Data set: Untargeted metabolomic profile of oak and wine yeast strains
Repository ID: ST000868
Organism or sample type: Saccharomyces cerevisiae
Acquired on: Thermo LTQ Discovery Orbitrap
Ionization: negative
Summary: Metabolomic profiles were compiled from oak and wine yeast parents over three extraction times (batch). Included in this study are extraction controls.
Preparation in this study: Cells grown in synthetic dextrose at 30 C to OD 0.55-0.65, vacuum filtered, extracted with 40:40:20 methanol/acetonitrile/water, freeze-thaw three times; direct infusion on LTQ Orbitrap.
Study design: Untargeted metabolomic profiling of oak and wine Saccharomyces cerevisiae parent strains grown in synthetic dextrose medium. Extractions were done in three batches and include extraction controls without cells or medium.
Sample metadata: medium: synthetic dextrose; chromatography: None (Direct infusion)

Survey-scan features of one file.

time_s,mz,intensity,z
7,163.996,7.2e4,-
7,326.645,7.1e4,-
7,559.472,3.8e4,-
7,72.993,2.1e4,-
7,656.331,4.7e5,-
7,656.037,4.0e5,3
7,102.056,1.2e5,-
7,164.087,1.0e5,-
7,326.589,8.2e4,-
7,164.100,6.4e4,-
7,164.124,6.2e4,-
7,656.939,5.5e4,-
8,655.788,3.5e5,2
8,655.878,2.7e5,2
8,196.923,1.6e5,-
8,655.520,1.2e5,-
8,78.959,1.2e5,-
8,72.864,5.7e4,-
8,312.298,4.1e4,-
8,332.847,3.4e4,-
8,195.927,3.0e4,-
8,353.342,2.9e4,-
8,656.357,3.8e5,-
8,656.476,3.0e5,-
8,656.441,2.4e5,-
8,171.139,1.2e5,-
8,98.965,8.8e4,-
8,199.170,6.7e4,-
8,164.104,6.6e4,-
8,164.134,5.9e4,-
8,72.931,5.8e4,-
8,72.949,5.7e4,-
8,196.932,4.7e4,-
8,72.956,2.9e4,-
9,164.083,1.2e5,-
9,164.109,8.0e4,-
9,164.053,7.4e4,-
9,466.773,7.2e4,-
9,326.637,7.0e4,-
9,97.960,6.5e4,-
9,164.142,4.8e4,-
9,72.937,4.6e4,-
9,506.725,3.8e4,-
9,461.311,3.7e4,-
9,305.248,3.5e4,-
9,72.958,2.7e4,-
9,96.960,9.6e6,-
9,194.927,2.2e6,-
9,232.883,2.1e6,-
9,227.201,1.3e6,1
9,216.909,4.2e5,-
9,98.956,4.0e5,-
9,656.252,3.5e5,3
9,656.712,1.2e5,-
9,253.217,1.2e5,-
9,656.768,9.3e4,-
9,164.139,9.1e4,-
9,234.883,8.4e4,-
9,370.804,7.4e4,-
9,130.088,6.3e4,-
9,72.945,5.6e4,-
9,72.954,5.5e4,-
9,72.940,5.5e4,-
9,72.950,4.6e4,-
9,365.342,3.9e4,-
9,325.311,3.4e4,-
10,255.233,3.7e6,1
10,283.264,3.6e6,1
10,79.958,1.1e6,-
10,89.025,4.6e5,-
10,656.217,4.5e5,-
10,368.807,3.8e5,-
10,309.280,1.9e5,1
10,91.040,1.6e5,-
10,234.878,1.5e5,-
10,271.228,1.2e5,-
10,504.728,1.1e5,-
10,339.326,1.0e5,-
10,87.009,9.1e4,-
10,72.918,6.4e4,-
10,488.755,6.1e4,-
10,88.041,5.5e4,-
10,679.492,4.2e4,-
10,655.946,4.5e5,-
10,655.904,2.8e5,-
10,656.308,2.6e5,-
10,269.248,1.7e5,-
10,163.989,1.1e5,-
10,72.895,7.2e4,-
10,195.546,4.6e4,-
10,337.311,4.0e4,-
10,463.327,3.9e4,-
10,326.660,3.2e4,-
11,96.960,7.6e6,-
11,311.295,1.5e5,-
11,164.032,8.5e4,-
11,299.201,6.2e4,-
11,81.953,3.9e4,-
11,234.887,3.3e4,-
11,81.656,2.5e4,-
11,194.937,5.2e5,-
11,265.148,1.0e5,-
11,311.168,7.7e4,-
11,116.072,7.6e4,-
11,72.888,6.2e4,-
11,163.923,4.7e4,-
11,297.153,4.6e4,-
12,655.659,1.7e5,-
12,655.490,1.0e5,-
12,164.015,7.7e4,-
12,72.879,7.5e4,-
12,303.233,7.3e4,-
12,390.789,5.7e4,-
12,404.044,4.6e4,-
12,339.200,4.6e4,-
12,72.852,4.5e4,-
12,297.243,4.5e4,-
12,277.023,7.2e5,1
12,89.025,5.0e5,-
12,495.042,2.0e5,-
12,164.027,1.3e5,-
12,325.184,7.1e4,-
12,434.928,5.7e4,-
12,280.985,5.6e4,-
12,254.865,5.5e4,-
12,149.046,4.4e4,-
12,452.901,4.1e4,-
12,218.905,3.7e4,-
12,75.009,3.6e4,-
12,233.883,3.1e4,-
12,326.617,2.2e5,-
12,450.902,2.0e5,-
12,270.839,1.2e5,-
12,85.030,1.1e5,-
12,272.056,1.0e5,-
12,164.050,9.4e4,-
12,163.997,9.2e4,-
12,254.958,9.0e4,-
12,206.937,8.1e4,-
13,101.025,4.6e5,-
13,277.033,3.9e5,-
13,655.817,3.2e5,-
13,232.893,2.6e5,-
13,59.014,2.5e5,-
13,314.979,2.4e5,-
13,119.035,2.0e5,-
13,143.035,1.4e5,-
13,128.036,1.3e5,-
13,132.030,1.2e5,-
13,195.051,7.9e4,-
13,326.109,7.2e4,-
13,406.762,6.7e4,-
13,216.919,6.5e4,-
13,310.011,6.1e4,-
13,281.969,5.0e4,-
13,299.005,4.7e4,-
13,336.327,4.0e4,-
13,655.714,2.8e5,-
13,655.534,1.7e5,3
13,163.910,6.4e4,-
13,195.555,5.1e4,-
13,163.888,4.6e4,-
13,72.842,3.9e4,-
14,656.333,2.6e5,-
14,656.414,2.2e5,-
14,270.848,3.9e4,-
14,364.065,3.7e4,-
14,179.056,9.0e5,1
14,146.046,5.1e5,-
14,113.025,4.2e5,-
14,145.062,3.9e5,-
14,71.014,3.2e5,-
14,174.089,1.9e5,-
14,131.083,1.4e5,-
14,224.948,1.3e5,-
14,184.002,1.2e5,-
14,168.991,1.2e5,-
14,194.947,9.9e4,-
14,352.935,9.3e4,-
14,164.067,7.1e4,-
14,72.921,6.3e4,-
14,308.795,6.3e4,-
14,131.035,5.8e4,-
14,319.925,5.5e4,-
14,215.033,4.7e4,-
14,72.884,4.6e4,-
14,488.858,4.0e4,-
14,114.056,3.9e4,-
15,359.119,3.8e5,1
15,134.916,2.1e5,-
15,325.125,1.4e5,-
15,217.012,9.6e4,-
15,354.152,6.8e4,-
15,532.997,6.6e4,-
15,244.893,5.6e4,-
15,72.856,5.5e4,-
15,232.902,5.3e4,-
15,72.853,5.1e4,-
15,72.858,4.5e4,-
15,83.014,4.4e4,-
